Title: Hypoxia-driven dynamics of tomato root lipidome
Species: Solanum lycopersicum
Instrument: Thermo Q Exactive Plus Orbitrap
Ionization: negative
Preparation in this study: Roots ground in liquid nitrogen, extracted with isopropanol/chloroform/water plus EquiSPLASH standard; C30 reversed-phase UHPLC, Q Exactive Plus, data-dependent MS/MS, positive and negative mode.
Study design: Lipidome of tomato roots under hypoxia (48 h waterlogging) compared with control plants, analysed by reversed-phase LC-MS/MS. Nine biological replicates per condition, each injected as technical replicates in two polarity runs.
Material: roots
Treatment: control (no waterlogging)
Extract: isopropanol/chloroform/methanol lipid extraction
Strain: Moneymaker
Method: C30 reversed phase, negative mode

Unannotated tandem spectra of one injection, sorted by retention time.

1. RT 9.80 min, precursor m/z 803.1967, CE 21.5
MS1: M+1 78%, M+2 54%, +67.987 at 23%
91.0208 211
165.0398 999
223.0278 684
239.0593 519
249.8005 43

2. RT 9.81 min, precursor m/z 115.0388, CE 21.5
68.9942 131
97.9300 113
99.9243 999

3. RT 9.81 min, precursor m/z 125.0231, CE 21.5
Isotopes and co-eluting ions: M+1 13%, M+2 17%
71.0844 539
71.0890 382
71.0924 404
96.9587 389
97.0281 201
125.0232 999

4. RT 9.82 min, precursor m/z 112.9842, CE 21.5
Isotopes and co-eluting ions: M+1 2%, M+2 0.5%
68.9942 999
112.9842 92

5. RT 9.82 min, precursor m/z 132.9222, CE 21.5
100.9320 82
115.9193 999
116.9194 46
132.9221 194

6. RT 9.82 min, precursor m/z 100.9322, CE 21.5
83.9291 7
100.9321 999

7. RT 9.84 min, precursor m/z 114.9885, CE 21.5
68.9943 138
97.9299 70
99.9243 999

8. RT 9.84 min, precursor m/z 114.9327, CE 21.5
68.9942 183
71.0836 48
97.9299 103
99.9243 824
114.9327 999

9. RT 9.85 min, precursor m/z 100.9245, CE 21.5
99.9243 348
100.8974 6
100.9031 6
100.9246 326
100.9322 999
100.9641 7

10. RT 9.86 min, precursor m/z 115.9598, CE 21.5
99.9243 999
100.9244 45

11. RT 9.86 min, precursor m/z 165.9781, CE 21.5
70.8912 225
165.9781 999

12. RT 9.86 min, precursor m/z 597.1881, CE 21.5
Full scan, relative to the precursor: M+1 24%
71.0842 108
71.0891 197
71.0925 144
100.9322 224
112.9840 159
115.9190 480
118.9951 63
158.9745 999
198.0566 67

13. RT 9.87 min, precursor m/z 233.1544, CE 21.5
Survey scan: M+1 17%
89.0494 8
97.0642 12
107.9319 8
159.0656 17
233.1541 999

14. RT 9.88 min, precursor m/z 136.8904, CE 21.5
93.0331 193
95.9028 19
97.9038 19
136.8904 999

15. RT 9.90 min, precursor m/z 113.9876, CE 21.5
68.9942 999
69.9976 853
97.9298 310
113.9876 149

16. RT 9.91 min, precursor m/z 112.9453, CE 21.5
68.9942 999

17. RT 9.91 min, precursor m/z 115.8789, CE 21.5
71.0329 91
99.9243 999
115.8804 45

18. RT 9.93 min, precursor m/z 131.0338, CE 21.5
77.9525 51
85.0643 152
87.0437 279
99.9242 298
113.9248 999
131.0336 144

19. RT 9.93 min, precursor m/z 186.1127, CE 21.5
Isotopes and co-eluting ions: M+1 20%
125.0958 677
127.8879 45
142.0942 32
142.8968 84
158.8919 149
186.1126 999

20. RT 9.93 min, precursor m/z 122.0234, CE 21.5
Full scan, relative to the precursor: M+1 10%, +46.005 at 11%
57.8318 47
68.5819 46
70.7119 300
76.3401 46
80.7592 62
85.3451 60
94.0283 405
111.3482 56
122.0235 999

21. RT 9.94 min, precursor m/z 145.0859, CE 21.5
70.9270 49
99.9242 58
100.9321 740
101.9323 60
115.9193 999
116.9194 122
116.9271 47

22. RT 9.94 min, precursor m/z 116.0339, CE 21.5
71.0861 55
99.9243 999
100.9243 51

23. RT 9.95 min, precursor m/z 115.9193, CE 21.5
99.9243 103
115.9193 999

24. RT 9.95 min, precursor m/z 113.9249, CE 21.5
68.9942 373
69.9976 312
97.9298 116
113.9249 999

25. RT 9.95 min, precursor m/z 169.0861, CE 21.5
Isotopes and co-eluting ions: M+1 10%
71.0485 79
83.0488 54
97.0645 43
123.0804 42
125.0594 90
125.0958 999
126.0992 62
169.0859 464

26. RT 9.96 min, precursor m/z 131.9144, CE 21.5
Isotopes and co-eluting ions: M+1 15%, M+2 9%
99.9242 73
100.9322 63
115.9193 999

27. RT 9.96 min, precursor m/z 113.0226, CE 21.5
68.9942 999

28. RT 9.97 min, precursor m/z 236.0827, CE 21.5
71.0868 391
71.0909 242
71.0941 140
91.9298 265
103.9190 386
107.9252 149
174.0090 345
176.0239 886
178.0399 999
236.0831 264

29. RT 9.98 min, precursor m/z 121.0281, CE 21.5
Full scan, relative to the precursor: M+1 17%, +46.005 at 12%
69.6429 255
94.0284 57
101.2691 20
121.0281 999

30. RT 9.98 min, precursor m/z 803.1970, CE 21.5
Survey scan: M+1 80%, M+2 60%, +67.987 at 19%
91.0204 271
149.0086 49
165.0397 999
223.0278 576
239.0591 500
